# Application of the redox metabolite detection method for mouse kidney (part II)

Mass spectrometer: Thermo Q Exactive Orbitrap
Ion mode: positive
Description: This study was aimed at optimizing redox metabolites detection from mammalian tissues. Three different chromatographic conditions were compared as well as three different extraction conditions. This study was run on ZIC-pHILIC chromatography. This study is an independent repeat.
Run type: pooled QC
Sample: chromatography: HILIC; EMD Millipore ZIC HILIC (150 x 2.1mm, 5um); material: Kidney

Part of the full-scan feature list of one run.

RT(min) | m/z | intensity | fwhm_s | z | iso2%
8.88 | 344.147 | 2.8e5 | 10 | - | -
8.88 | 612.170 | 2.8e5 | 7 | - | -
8.88 | 285.109 | 2.7e5 | 6 | - | -
8.88 | 169.986 | 2.5e5 | 16 | - | -
8.91 | 434.335 | 2.2e5 | 9 | - | -
8.96 | 180.087 | 2.4e5 | 40 | - | -
8.98 | 123.040 | 2.2e5 | 193 | - | -
9.03 | 86.095 | 3.3e5 | 17 | - | -
9.03 | 449.051 | 3.2e5 | 19 | - | -
9.03 | 132.087 | 3.1e5 | 16 | - | -
9.03 | 166.062 | 3.1e5 | 17 | - | -
9.03 | 523.199 | 2.9e5 | 12 | - | -
9.03 | 215.070 | 2.8e5 | 12 | - | -
9.03 | 258.678 | 2.6e5 | 12 | - | -
9.03 | 214.986 | 2.0e5 | 19 | - | -
9.03 | 97.028 | 1.8e5 | 13 | - | -
9.05 | 71.072 | 3.3e5 | 17 | - | -
9.05 | 129.018 | 2.9e5 | 16 | - | -
9.05 | 257.545 | 2.6e5 | 20 | - | -
9.08 | 620.081 | 3.4e5 | 17 | - | -
9.08 | 108.011 | 2.6e5 | 15 | - | -
9.08 | 200.184 | 1.9e5 | 18 | - | -
9.15 | 127.112 | 1.3e5 | 9 | - | -
9.18 | 298.039 | 3.2e5 | 20 | - | -
9.18 | 127.020 | 3.0e5 | 20 | - | -
9.18 | 124.087 | 2.2e5 | 41 | - | -
9.20 | 257.994 | 2.9e5 | 7 | - | -
9.20 | 421.336 | 1.7e5 | 37 | - | -
9.20 | 403.233 | 1.3e5 | 19 | - | -
9.20 | 126.060 | 1.3e5 | 9 | - | -
9.20 | 74.060 | 6.7e4 | 19 | - | -
9.22 | 345.078 | 3.1e5 | 12 | - | -
9.22 | 391.284 | 2.7e5 | 309 | - | -
9.22 | 360.362 | 1.9e5 | 21 | - | -
9.22 | 200.165 | 1.7e5 | 560 | - | -
9.22 | 307.150 | 1.5e5 | 9 | - | -
9.22 | 145.170 | 8.6e4 | 18 | - | -
9.22 | 169.134 | 8.2e4 | 46 | - | -
9.22 | 137.060 | 6.3e4 | 28 | - | -
9.25 | 789.131 | 3.2e5 | 12 | 1 | -
9.25 | 420.015 | 2.4e5 | 12 | - | -
9.25 | 914.146 | 2.4e5 | 7 | - | -
9.25 | 131.047 | 1.7e5 | 12 | - | -
9.25 | 407.270 | 1.5e5 | 40 | - | -
9.25 | 604.573 | 1.5e5 | 7 | - | -
9.25 | 100.076 | 1.2e5 | 67 | - | -
9.27 | 130.055 | 2.3e5 | 16 | - | -
9.27 | 233.174 | 1.2e5 | 10 | - | -
9.27 | 130.010 | 8.9e4 | 7 | - | -
9.27 | 102.091 | 8.1e4 | 57 | - | -
9.27 | 189.087 | 7.9e4 | 10 | - | -
9.27 | 73.900 | 7.5e4 | 10 | - | -
9.30 | 73.789 | 3.3e5 | 16 | - | -
9.30 | 165.088 | 1.7e5 | 31 | - | -
9.30 | 173.092 | 1.6e5 | 15 | - | -
9.30 | 209.077 | 1.5e5 | 22 | - | -
9.30 | 336.119 | 1.4e5 | 10 | - | -
9.30 | 73.902 | 1.2e5 | 12 | - | -
9.30 | 115.075 | 9.2e4 | 60 | - | -
9.30 | 479.559 | 9.1e4 | 9 | - | -
9.30 | 460.194 | 8.9e4 | 10 | - | -
9.30 | 307.026 | 7.5e4 | 13 | - | -
9.30 | 116.053 | 6.8e4 | 19 | - | -
9.30 | 246.062 | 6.3e4 | 13 | - | -
9.30 | 545.461 | 6.3e4 | 24 | - | -
9.30 | 101.107 | 6.0e4 | 27 | - | -
9.30 | 132.102 | 5.9e4 | 24 | - | -
9.32 | 124.059 | 2.4e5 | 15 | - | -
9.32 | 130.046 | 2.2e5 | 10 | - | -
9.32 | 190.071 | 2.1e5 | 13 | - | -
9.32 | 428.037 | 1.9e5 | 10 | - | -
9.32 | 277.139 | 1.4e5 | 10 | - | -
9.32 | 737.616 | 1.4e5 | 9 | 2 | -
9.32 | 291.155 | 1.2e5 | 10 | - | -
9.32 | 524.058 | 1.1e5 | 12 | - | -
9.32 | 724.084 | 9.8e4 | 9 | - | -
9.32 | 748.606 | 8.7e4 | 9 | - | -
9.32 | 342.170 | 7.7e4 | 27 | - | -
9.32 | 130.090 | 7.1e4 | 7 | - | -
9.32 | 314.147 | 5.9e4 | 22 | - | -
9.32 | 121.065 | 4.9e4 | 16 | - | -
9.35 | 185.032 | 3.1e5 | 12 | - | -
9.35 | 228.196 | 2.6e5 | 469 | - | -
9.35 | 342.141 | 2.5e5 | 13 | - | -
9.35 | 371.043 | 1.7e5 | 10 | - | -
9.35 | 125.071 | 1.3e5 | 270 | - | -
9.35 | 191.040 | 1.1e5 | 13 | - | -
9.35 | 130.043 | 1.1e5 | 9 | - | -
9.35 | 436.342 | 1.1e5 | 110 | - | -
9.35 | 225.123 | 1.0e5 | 15 | - | -
9.35 | 316.983 | 9.7e4 | 7 | - | -
9.35 | 295.001 | 9.3e4 | 10 | - | -
9.35 | 185.960 | 8.7e4 | 10 | - | -
9.35 | 191.066 | 8.6e4 | 21 | - | -
9.35 | 276.155 | 8.3e4 | 12 | - | -
9.35 | 127.075 | 7.4e4 | 37 | - | -
9.35 | 301.114 | 6.9e4 | 12 | - | -
9.35 | 357.283 | 6.3e4 | 19 | - | -
9.35 | 167.154 | 5.6e4 | 18 | - | -
9.35 | 212.053 | 5.4e4 | 7 | - | -
9.35 | 177.055 | 5.2e4 | 15 | - | -
9.37 | 186.087 | 2.5e5 | 15 | - | -
9.37 | 368.425 | 2.3e5 | 50 | - | -
9.37 | 151.048 | 1.8e5 | 12 | - | -
9.37 | 544.458 | 1.8e5 | 128 | - | -
9.37 | 272.172 | 1.6e5 | 12 | - | -
9.37 | 708.081 | 1.4e5 | 12 | - | -
9.37 | 267.097 | 9.6e4 | 13 | - | -
9.37 | 221.113 | 7.3e4 | 12 | - | -
9.37 | 822.686 | 7.3e4 | 9 | - | -
9.37 | 172.097 | 7.0e4 | 42 | - | -
9.37 | 406.132 | 6.5e4 | 7 | - | -
9.37 | 502.065 | 6.5e4 | 15 | - | -
9.37 | 537.042 | 6.1e4 | 10 | - | -
9.37 | 198.113 | 5.2e4 | 19 | - | -
9.37 | 320.053 | 5.1e4 | 6 | - | -
9.37 | 256.263 | 4.2e4 | 13 | - | -
9.40 | 230.113 | 2.8e5 | 15 | - | -
9.40 | 237.108 | 2.1e5 | 19 | - | -
9.40 | 255.095 | 1.5e5 | 15 | - | -
9.40 | 72.081 | 1.3e5 | 91 | - | -
9.40 | 464.374 | 9.9e4 | 115 | - | -
9.40 | 87.055 | 5.7e4 | 9 | - | -
9.40 | 248.113 | 4.5e4 | 18 | - | -
9.40 | 163.072 | 3.8e4 | 9 | - | -
9.42 | 372.066 | 6.8e4 | 27 | - | -
9.42 | 392.034 | 6.6e4 | 18 | - | -
9.42 | 180.102 | 5.7e4 | 22 | - | -
9.42 | 209.978 | 5.3e4 | 7 | - | -
9.42 | 448.364 | 5.3e4 | 10 | - | -
9.42 | 356.157 | 5.0e4 | 10 | - | -
9.42 | 228.075 | 5.0e4 | 10 | - | -
9.42 | 183.102 | 4.7e4 | 10 | - | -
9.42 | 177.025 | 4.6e4 | 9 | - | -
9.45 | 221.003 | 2.1e5 | 16 | - | -
9.45 | 212.100 | 1.5e5 | 6 | - | -
9.45 | 242.985 | 8.0e4 | 10 | - | -
9.45 | 268.052 | 4.6e4 | 9 | - | -
9.47 | 128.954 | 2.7e5 | 12 | - | -
9.47 | 269.113 | 2.2e5 | 16 | - | -
9.47 | 360.141 | 1.9e5 | 15 | - | -
9.47 | 203.053 | 1.3e5 | 12 | - | -
9.47 | 230.006 | 1.0e5 | 13 | - | -
9.47 | 290.087 | 6.3e4 | 10 | - | -
9.47 | 236.998 | 5.0e4 | 13 | - | -
9.47 | 252.123 | 4.5e4 | 10 | - | -
9.50 | 326.108 | 1.8e5 | 15 | - | -
9.50 | 348.090 | 1.0e5 | 27 | - | -
9.50 | 141.051 | 7.6e4 | 24 | - | -
9.50 | 162.929 | 7.4e4 | 10 | - | -
9.50 | 399.033 | 6.4e4 | 18 | - | -
9.50 | 226.116 | 6.4e4 | 10 | - | -
9.52 | 123.040 | 2.6e5 | 497 | - | -
9.52 | 137.046 | 2.3e5 | 9 | - | -
9.52 | 364.122 | 1.7e5 | 7 | - | -
9.52 | 377.050 | 1.6e5 | 21 | - | -
9.52 | 249.108 | 1.4e5 | 27 | - | -
9.52 | 291.095 | 1.1e5 | 12 | - | -
9.52 | 258.124 | 1.1e5 | 9 | - | -
9.52 | 160.133 | 9.9e4 | 12 | - | -
9.52 | 202.069 | 8.2e4 | 7 | - | -
9.52 | 139.050 | 7.1e4 | 24 | - | -
9.52 | 178.036 | 6.3e4 | 45 | - | -
9.52 | 158.118 | 5.7e4 | 16 | - | -
9.52 | 100.024 | 5.3e4 | 24 | - | -
9.52 | 382.077 | 5.1e4 | 9 | - | -
9.52 | 248.017 | 4.5e4 | 9 | - | -
9.52 | 170.118 | 4.3e4 | 16 | - | -
9.55 | 353.121 | 8.9e4 | 65 | - | -
9.55 | 204.134 | 7.3e4 | 18 | - | -
9.55 | 247.982 | 6.1e4 | 10 | - | -
9.55 | 126.066 | 5.7e4 | 15 | - | -
9.55 | 131.162 | 5.1e4 | 10 | - | -
9.57 | 298.176 | 3.4e5 | 25 | 1 | -
9.57 | 148.053 | 2.3e5 | 15 | - | -
9.57 | 156.964 | 9.9e4 | 9 | - | -
9.57 | 471.105 | 6.0e4 | 7 | - | -
9.57 | 339.021 | 5.3e4 | 6 | - | -
9.57 | 406.033 | 4.3e4 | 12 | - | -
9.57 | 232.004 | 4.2e4 | 9 | - | -
9.57 | 236.073 | 4.0e4 | 12 | - | -
9.57 | 174.998 | 3.7e4 | 10 | - | -
9.60 | 361.101 | 2.1e5 | 13 | - | -
9.60 | 263.124 | 2.0e5 | 25 | - | -
9.60 | 384.115 | 1.9e5 | 15 | - | -
9.60 | 288.119 | 1.8e5 | 18 | - | -
9.60 | 214.006 | 1.7e5 | 13 | - | -
9.60 | 383.041 | 1.7e5 | 12 | - | -
9.60 | 87.044 | 1.1e5 | 19 | - | -
9.60 | 207.998 | 1.0e5 | 15 | - | -
9.60 | 228.098 | 8.5e4 | 9 | - | -
9.60 | 265.070 | 8.5e4 | 16 | - | -
9.60 | 197.041 | 8.1e4 | 36 | - | -
9.60 | 233.038 | 7.6e4 | 15 | - | -
9.60 | 113.000 | 7.2e4 | 10 | - | -
9.60 | 273.155 | 6.7e4 | 10 | - | -
9.60 | 377.024 | 6.5e4 | 10 | - | -
9.60 | 213.048 | 5.9e4 | 12 | - | -
9.60 | 297.144 | 5.5e4 | 7 | - | -
9.60 | 147.113 | 5.0e4 | 18 | - | -
9.60 | 185.117 | 4.6e4 | 12 | - | -
9.60 | 211.169 | 4.6e4 | 18 | - | -
9.60 | 241.080 | 4.3e4 | 10 | - | -
9.62 | 175.071 | 2.6e5 | 12 | - | -
9.62 | 249.096 | 2.6e5 | 12 | - | -
9.62 | 288.105 | 2.2e5 | 13 | - | -
9.62 | 355.043 | 1.7e5 | 12 | - | -
9.62 | 152.032 | 1.7e5 | 12 | - | -
9.62 | 326.171 | 1.3e5 | 15 | - | -
9.62 | 275.160 | 1.2e5 | 12 | - | -
9.62 | 502.096 | 1.2e5 | 10 | - | -
9.62 | 211.056 | 1.2e5 | 16 | - | -
9.62 | 237.196 | 9.8e4 | 189 | - | -
9.62 | 325.999 | 9.3e4 | 9 | - | -
9.62 | 304.017 | 9.0e4 | 7 | - | -
9.62 | 168.044 | 8.7e4 | 15 | - | -
9.62 | 369.429 | 7.3e4 | 25 | - | -
9.62 | 285.106 | 7.2e4 | 15 | - | -
9.62 | 194.058 | 7.0e4 | 15 | - | -
9.62 | 338.182 | 6.8e4 | 13 | - | -
9.62 | 90.091 | 6.5e4 | 77 | - | -
9.62 | 177.091 | 6.4e4 | 39 | - | -
9.62 | 371.316 | 6.0e4 | 108 | - | -
9.62 | 450.061 | 5.7e4 | 15 | - | -
9.62 | 222.113 | 5.2e4 | 27 | - | -
9.62 | 238.180 | 5.0e4 | 24 | - | -
9.62 | 123.080 | 4.2e4 | 9 | - | -
9.65 | 317.083 | 2.5e5 | 13 | - | -
9.65 | 339.065 | 2.3e5 | 12 | 1 | -
9.65 | 226.038 | 2.3e5 | 15 | - | -
9.65 | 439.142 | 2.2e5 | 13 | - | -
9.65 | 317.095 | 1.8e5 | 10 | - | -
9.65 | 480.114 | 1.3e5 | 10 | - | -
9.65 | 301.151 | 1.2e5 | 15 | - | -
9.65 | 148.051 | 9.4e4 | 19 | - | -
9.65 | 148.040 | 8.5e4 | 10 | - | -
9.65 | 263.074 | 5.6e4 | 18 | - | -
9.65 | 294.122 | 5.5e4 | 10 | - | -
9.67 | 429.062 | 2.2e5 | 9 | - | -
9.67 | 89.107 | 1.7e5 | 78 | - | -
9.67 | 393.040 | 1.6e5 | 10 | - | -
9.67 | 131.034 | 1.3e5 | 16 | - | -
9.67 | 314.182 | 1.2e5 | 12 | - | -
9.67 | 261.156 | 1.2e5 | 10 | - | -
9.67 | 204.018 | 1.1e5 | 13 | - | -
9.67 | 428.079 | 9.7e4 | 31 | - | -
9.67 | 142.123 | 6.3e4 | 52 | - | -
9.67 | 734.568 | 5.9e4 | 13 | - | -
9.67 | 347.156 | 5.9e4 | 10 | - | -
9.67 | 245.007 | 5.6e4 | 10 | - | -
9.67 | 161.128 | 5.6e4 | 6 | - | -
9.67 | 195.088 | 4.9e4 | 16 | - | -
9.67 | 340.268 | 4.5e4 | 30 | - | -
9.67 | 447.026 | 4.4e4 | 10 | - | -
9.69 | 371.058 | 3.3e5 | 13 | - | -
9.69 | 154.074 | 2.7e5 | 12 | - | -
9.69 | 363.170 | 2.6e5 | 12 | - | -
9.69 | 379.238 | 2.4e5 | 235 | - | -
9.69 | 339.077 | 2.0e5 | 12 | - | -
9.69 | 407.080 | 1.7e5 | 13 | - | -
9.69 | 152.049 | 1.7e5 | 13 | - | -
9.69 | 118.056 | 1.6e5 | 9 | - | -
9.69 | 266.123 | 1.4e5 | 16 | - | -
9.69 | 118.065 | 1.3e5 | 16 | - | -
9.69 | 385.086 | 1.2e5 | 10 | - | -
9.69 | 497.065 | 1.1e5 | 10 | - | -
9.69 | 346.197 | 1.0e5 | 15 | - | -
9.69 | 399.251 | 1.0e5 | 128 | - | -
9.69 | 570.124 | 9.4e4 | 12 | - | -
9.69 | 392.288 | 9.3e4 | 45 | - | -
9.69 | 822.309 | 9.3e4 | 9 | - | -
9.69 | 186.007 | 9.1e4 | 12 | - | -
9.69 | 245.062 | 8.1e4 | 13 | - | -
9.69 | 407.068 | 6.6e4 | 9 | - | -
9.69 | 409.184 | 6.5e4 | 27 | - | -
9.69 | 280.162 | 6.3e4 | 30 | - | -
9.69 | 126.066 | 6.2e4 | 26 | - | -
9.69 | 235.080 | 6.0e4 | 12 | - | -
9.69 | 172.072 | 5.1e4 | 21 | - | -
9.69 | 186.185 | 4.7e4 | 31 | - | -
9.72 | 401.064 | 1.5e5 | 10 | - | -
9.72 | 216.052 | 9.6e4 | 9 | - | -
9.72 | 178.123 | 9.5e4 | 100 | - | -
9.72 | 255.134 | 8.3e4 | 13 | - | -
9.72 | 409.154 | 8.2e4 | 12 | - | -
9.72 | 548.117 | 6.5e4 | 9 | - | -
9.72 | 131.118 | 5.6e4 | 84 | - | -
9.72 | 299.171 | 4.0e4 | 7 | - | -
9.74 | 475.084 | 2.3e5 | 12 | - | -
9.74 | 222.079 | 2.0e5 | 15 | - | -
9.74 | 568.185 | 1.5e5 | 16 | - | -
9.74 | 342.019 | 1.3e5 | 15 | - | -
9.74 | 562.095 | 1.1e5 | 10 | - | -
9.74 | 176.055 | 9.4e4 | 22 | - | -
9.74 | 375.091 | 8.7e4 | 9 | - | -
9.74 | 284.085 | 6.8e4 | 6 | - | -
9.74 | 107.070 | 5.6e4 | 24 | - | -
9.74 | 629.138 | 5.4e4 | 6 | - | -
9.74 | 118.027 | 5.2e4 | 10 | - | -
9.74 | 242.059 | 4.6e4 | 7 | - | -
9.77 | 353.109 | 2.3e5 | 10 | - | -
9.77 | 101.035 | 2.3e5 | 18 | - | -
9.77 | 184.061 | 1.8e5 | 18 | - | -
9.77 | 184.058 | 1.6e5 | 16 | - | -
9.77 | 415.046 | 1.1e5 | 12 | - | -
9.77 | 130.061 | 1.0e5 | 13 | - | -
9.77 | 294.040 | 9.4e4 | 16 | - | -
9.77 | 226.180 | 8.9e4 | 357 | - | -
9.77 | 185.154 | 6.7e4 | 22 | - | -
9.77 | 153.127 | 5.6e4 | 34 | - | -
9.77 | 211.169 | 5.5e4 | 19 | - | -
9.79 | 284.032 | 1.9e5 | 13 | - | -
9.79 | 443.093 | 1.9e5 | 10 | - | -
9.79 | 341.027 | 1.2e5 | 9 | - | -
9.79 | 311.161 | 1.1e5 | 10 | - | -
9.79 | 156.027 | 1.1e5 | 13 | - | -
9.79 | 262.103 | 9.8e4 | 13 | - | -
9.79 | 234.185 | 8.0e4 | 45 | - | -
9.79 | 775.135 | 6.9e4 | 6 | - | -
9.79 | 183.102 | 5.7e4 | 16 | - | -
9.79 | 703.575 | 5.7e4 | 15 | - | -
9.79 | 139.050 | 5.5e4 | 16 | - | -
9.79 | 268.191 | 5.3e4 | 16 | - | -
9.79 | 174.113 | 5.2e4 | 7 | - | -
9.79 | 203.143 | 4.9e4 | 16 | - | -
9.79 | 163.112 | 4.3e4 | 16 | - | -
9.82 | 116.107 | 1.3e5 | 36 | - | -
9.82 | 417.187 | 1.3e5 | 15 | - | -
9.82 | 89.060 | 1.0e5 | 21 | - | -
9.82 | 710.117 | 9.3e4 | 9 | - | -
9.82 | 742.107 | 8.7e4 | 7 | - | -
9.82 | 387.048 | 8.0e4 | 6 | - | -
9.82 | 549.033 | 8.0e4 | 15 | - | -
9.82 | 720.125 | 7.7e4 | 7 | - | -
9.82 | 191.111 | 6.4e4 | 19 | - | -
9.82 | 159.149 | 6.1e4 | 68 | - | -
9.82 | 223.064 | 5.4e4 | 28 | - | -
9.84 | 965.102 | 3.0e5 | 15 | 1 | -
9.84 | 582.062 | 2.9e5 | 13 | - | -
9.84 | 361.075 | 1.8e5 | 10 | - | -
9.84 | 395.161 | 1.6e5 | 12 | - | -
9.84 | 412.113 | 1.5e5 | 12 | - | -
9.84 | 531.137 | 1.3e5 | 13 | - | -
9.84 | 252.108 | 1.3e5 | 20 | - | -
9.84 | 688.136 | 1.2e5 | 10 | - | -
9.84 | 423.075 | 9.3e4 | 9 | - | -
9.84 | 274.089 | 9.0e4 | 16 | - | -
9.84 | 684.203 | 8.4e4 | 50 | - | -
9.84 | 135.081 | 7.5e4 | 55 | - | -
9.84 | 188.997 | 7.3e4 | 10 | - | -
9.84 | 389.121 | 6.9e4 | 7 | - | -
9.84 | 448.364 | 6.8e4 | 7 | - | -
9.84 | 155.118 | 6.3e4 | 95 | - | -
9.84 | 212.212 | 6.2e4 | 63 | - | -
9.84 | 211.200 | 6.1e4 | 50 | - | -
9.84 | 156.042 | 6.0e4 | 15 | - | -
9.84 | 164.128 | 5.3e4 | 51 | - | -
9.87 | 125.000 | 3.1e5 | 15 | - | -
9.87 | 285.119 | 2.4e5 | 13 | - | -
9.87 | 427.106 | 2.2e5 | 9 | - | -
9.87 | 74.024 | 1.9e5 | 12 | - | -
9.87 | 499.240 | 1.3e5 | 12 | - | -
9.87 | 232.986 | 1.1e5 | 13 | - | -
9.87 | 345.106 | 1.0e5 | 10 | - | -
9.87 | 214.180 | 9.6e4 | 80 | - | -
9.87 | 86.096 | 7.7e4 | 13 | - | -
9.87 | 545.461 | 7.1e4 | 44 | - | -
9.87 | 604.042 | 7.0e4 | 9 | - | -
9.87 | 199.990 | 6.5e4 | 9 | - | -
9.87 | 464.145 | 6.0e4 | 29 | - | -
9.87 | 371.101 | 5.9e4 | 9 | - | -
9.87 | 118.095 | 5.7e4 | 12 | - | -
9.87 | 355.058 | 5.5e4 | 6 | - | -
9.87 | 212.022 | 5.4e4 | 6 | - | -
9.87 | 164.092 | 5.3e4 | 19 | - | -
9.87 | 109.101 | 5.2e4 | 16 | - | -
9.87 | 265.180 | 4.4e4 | 17 | - | -
9.89 | 389.239 | 3.0e5 | 12 | 1 | -
9.89 | 230.991 | 2.4e5 | 15 | - | -
9.89 | 184.005 | 2.2e5 | 10 | - | -
9.89 | 198.085 | 2.1e5 | 17 | - | -
9.89 | 263.050 | 1.9e5 | 16 | - | -
9.89 | 187.001 | 1.5e5 | 15 | - | -
9.89 | 144.066 | 1.4e5 | 17 | - | -
9.89 | 228.037 | 1.1e5 | 19 | - | -
9.89 | 470.030 | 9.9e4 | 12 | - | -
9.89 | 410.059 | 9.1e4 | 10 | - | -
9.89 | 432.041 | 8.8e4 | 12 | - | -
9.89 | 252.997 | 8.2e4 | 81 | - | -
9.89 | 357.283 | 6.9e4 | 79 | - | -
9.89 | 550.218 | 6.8e4 | 51 | - | -
9.89 | 232.169 | 6.4e4 | 91 | - | -
9.89 | 305.981 | 6.2e4 | 15 | - | -
9.89 | 489.398 | 5.7e4 | 12 | - | -
9.89 | 305.029 | 5.1e4 | 7 | - | -
9.89 | 238.180 | 4.3e4 | 12 | - | -
9.89 | 139.075 | 3.8e4 | 7 | - | -
9.92 | 292.114 | 2.0e5 | 15 | - | -
9.92 | 306.075 | 1.6e5 | 13 | - | -
9.92 | 400.051 | 1.4e5 | 10 | - | -
